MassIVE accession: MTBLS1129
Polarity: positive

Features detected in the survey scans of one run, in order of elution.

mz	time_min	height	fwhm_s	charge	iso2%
220.026	1.14	4.3e3	3	-	-
158.961	1.15	6.3e3	28	-	-
271.154	1.15	3.9e3	7	-	-
130.016	1.15	3.0e3	7	-	-
145.001	1.15	3.0e3	6	-	-
218.974	1.15	3.9e3	4	-	-
182.985	1.16	3.8e3	60	-	-
218.977	1.17	3.9e3	8	-	-
272.933	1.18	4.0e3	5	-	-
159.969	1.18	8.6e3	76	-	-
187.056	1.18	4.0e3	38	-	-
175.048	1.18	2.9e3	3	-	-
274.965	1.19	2.9e3	7	-	-
185.559	1.19	2.9e3	14	-	-
272.936	1.20	3.8e3	3	-	-
239.966	1.20	3.2e3	7	1	-
220.026	1.20	4.6e3	3	-	-
231.907	1.20	4.4e3	3	-	-
307.905	1.22	2.8e3	9	-	-
145.006	1.23	2.8e3	4	-	-
307.911	1.23	2.8e3	3	-	-
231.910	1.24	3.8e3	3	-	-
218.974	1.25	3.9e3	4	-	-
130.016	1.25	2.9e3	4	-	-
257.072	1.25	4.3e3	3	-	-
241.976	1.25	3.2e3	7	-	-
257.069	1.26	4.4e3	7	-	-
220.023	1.26	4.1e3	2	-	-
290.086	1.26	2.3e4	5	1	-
272.936	1.27	3.8e3	3	-	-
236.999	1.28	3.3e3	9	-	-
348.069	1.29	3.8e3	6	1	-
185.559	1.31	3.2e3	13	-	-
218.145	1.31	1.3e4	3	1	-
130.016	1.33	3.0e3	2	-	-
185.023	1.34	5.6e3	30	-	-
220.023	1.34	4.9e3	10	-	-
216.089	1.34	2.8e3	7	-	-
231.910	1.35	4.1e3	3	-	-
325.919	1.35	3.0e3	33	-	-
307.908	1.36	2.8e3	48	-	-
272.933	1.36	4.3e3	14	-	-
218.151	1.37	1.0e4	8	-	-
185.115	1.37	5.0e3	9	-	-
289.927	1.37	3.2e3	52	-	-
239.966	1.37	3.1e3	3	-	-
137.970	1.37	3.1e3	12	-	-
255.010	1.37	3.0e3	9	-	-
279.910	1.37	2.8e3	14	-	-
239.969	1.38	3.0e3	3	-	-
220.166	1.38	3.0e3	5	-	-
357.080	1.39	3.0e3	25	-	-
257.979	1.40	5.8e3	23	-	-
187.055	1.40	4.0e3	17	-	-
111.010	1.40	3.6e3	77	-	-
231.907	1.41	4.2e3	8	-	-
165.049	1.42	4.9e3	3	-	-
218.974	1.45	3.8e3	3	-	-
322.054	1.47	3.3e3	8	-	-
306.081	1.47	1.1e4	6	-	-
284.099	1.47	7.4e3	5	-	-
293.072	1.47	3.7e3	8	-	-
388.041	1.47	3.4e3	6	-	-
371.050	1.48	9.2e3	6	1	-
574.161	1.48	4.3e3	4	1	-
220.999	1.48	2.0e4	6	-	-
119.036	1.48	7.4e3	6	-	-
229.155	1.48	7.3e3	2	-	-
412.076	1.48	4.4e3	7	-	-
429.067	1.48	4.2e3	7	1	-
370.029	1.48	3.8e3	6	-	-
237.989	1.48	3.6e3	7	-	-
159.027	1.49	1.2e4	6	-	-
193.003	1.49	4.9e3	6	-	-
154.021	1.49	4.1e3	6	-	-
354.041	1.49	3.3e3	5	-	-
88.953	1.52	2.0e4	1	-	-
141.000	1.52	1.5e4	50	-	-
285.104	1.52	1.3e4	1	-	-
318.879	1.52	1.1e4	2	-	-
77.038	1.52	1.0e4	2	-	-
188.919	1.52	8.3e3	2	-	-
86.958	1.52	7.9e3	1	-	-
100.112	1.52	7.6e3	1	-	-
220.876	1.52	7.2e3	3	-	-
350.834	1.52	6.9e3	3	-	-
317.054	1.52	3.1e3	2	-	-
280.094	1.52	3.0e3	3	-	-
275.986	1.52	2.9e3	2	-	-
272.936	1.53	4.0e3	5	-	-
218.977	1.53	3.8e3	4	-	-
185.561	1.53	3.1e3	9	-	-
185.023	1.53	5.5e3	11	-	-
257.979	1.54	5.4e3	2	-	-
130.016	1.54	2.7e3	3	-	-
239.969	1.55	3.2e3	2	-	-
272.933	1.56	4.5e3	3	-	-
274.965	1.57	2.8e3	10	-	-
236.999	1.60	3.3e3	12	-	-
218.974	1.60	3.8e3	2	-	-
130.017	1.60	2.7e3	2	-	-
220.026	1.62	4.8e3	3	-	-
158.961	1.63	6.2e3	141	-	-
255.010	1.64	2.9e3	4	-	-
195.964	1.66	4.3e3	20	-	-
157.105	1.66	3.8e3	5	-	-
129.980	1.66	3.2e3	3	-	-
274.968	1.66	2.9e3	3	-	-
146.976	1.66	2.7e3	16	-	-
235.049	1.67	7.0e3	5	-	-
101.951	1.67	2.8e3	32	-	-
145.005	1.67	2.7e3	2	-	-
241.979	1.68	3.0e3	3	-	-
239.969	1.68	2.9e3	3	-	-
79.019	1.70	6.3e3	52	-	-
130.016	1.71	3.0e3	6	-	-
203.034	1.71	7.9e3	52	-	-
162.008	1.71	4.3e3	53	-	-
145.002	1.71	3.4e3	12	-	-
274.968	1.71	2.9e3	3	-	-
128.019	1.72	1.9e4	77	-	-
290.945	1.72	8.1e3	51	-	-
273.955	1.73	1.2e4	53	-	-
220.026	1.73	6.2e3	7	-	-
272.936	1.73	4.7e3	10	-	-
357.080	1.73	2.9e3	14	-	-
236.070	1.74	2.1e4	12	-	-
187.056	1.74	5.5e3	24	-	-
239.966	1.74	3.3e3	8	-	-
325.915	1.75	2.8e3	12	-	-
220.023	1.75	5.9e3	9	-	-
185.559	1.75	3.6e3	15	-	-
241.983	1.75	3.2e3	3	-	-
118.123	1.76	8.2e3	50	-	-
257.979	1.76	6.4e3	26	-	-
272.933	1.77	4.4e3	6	-	-
334.027	1.77	3.4e3	3	2	-
112.051	1.77	3.3e3	1	-	-
274.965	1.77	3.0e3	8	-	-
134.117	1.77	1.0e4	8	1	-
293.077	1.77	6.3e3	3	1	-
334.032	1.77	3.5e3	3	2	-
293.073	1.78	6.3e3	3	-	-
275.073	1.78	2.9e3	2	-	-
160.987	1.79	1.3e4	59	-	-
137.107	1.80	2.3e4	3	1	-
165.046	1.80	6.0e3	145	-	-
218.974	1.80	3.9e3	4	-	-
285.667	1.82	5.9e3	3	2	-
412.254	1.82	4.9e3	3	-	-
272.936	1.82	4.6e3	3	-	-
195.963	1.82	3.5e3	13	-	-
167.013	1.83	9.0e3	53	-	-
218.977	1.83	4.4e3	3	-	-
209.091	1.83	3.2e3	3	-	-
192.065	1.84	5.2e3	3	1	-
246.206	1.84	3.9e3	2	-	-
146.060	1.84	3.1e3	2	-	-
272.933	1.85	5.1e3	5	-	-
434.189	1.86	6.7e3	2	1	-
425.900	1.86	4.5e3	2	3	-
223.105	1.86	3.2e3	2	-	-
100.076	1.86	4.8e3	3	-	-
355.040	1.87	1.6e4	2	2	-
630.084	1.87	1.5e4	2	1	-
327.059	1.87	1.5e4	2	2	-
542.066	1.87	1.4e4	3	1	-
358.209	1.87	1.3e4	3	3	-
334.519	1.87	7.9e3	3	-	-
338.047	1.87	5.0e3	2	2	-
218.974	1.87	3.7e3	2	-	-
536.810	1.87	3.1e3	2	2	-
346.034	1.87	1.9e4	2	2	-
653.108	1.87	9.1e3	2	-	-
668.027	1.87	5.4e3	2	-	-
388.011	1.87	5.3e3	2	2	-
263.354	1.87	4.5e3	2	-	-
691.060	1.87	3.4e3	3	-	-
330.058	1.87	3.3e3	6	-	-
124.087	1.87	3.2e3	6	-	-
112.051	1.88	1.6e4	3	-	-
247.167	1.88	3.7e3	4	1	-
324.061	1.88	3.2e3	2	-	-
255.010	1.88	2.7e3	9	-	-
354.030	1.88	2.0e4	2	2	-
669.105	1.88	1.6e4	2	-	-
153.041	1.88	8.2e3	2	-	-
335.057	1.88	7.1e3	2	2	-
556.006	1.88	7.0e3	2	-	-
518.055	1.88	4.8e3	2	-	-
363.034	1.88	4.6e3	2	2	-
307.065	1.88	3.5e3	2	-	-
405.009	1.88	3.2e3	3	2	-
490.576	1.88	3.1e3	3	-	-
396.005	1.88	2.9e3	2	-	-
479.580	1.89	1.7e4	2	1	-
498.553	1.89	9.3e3	2	-	-
363.039	1.89	4.1e3	2	-	-
499.049	1.89	4.0e3	5	1	-
490.571	1.89	3.6e3	3	-	-
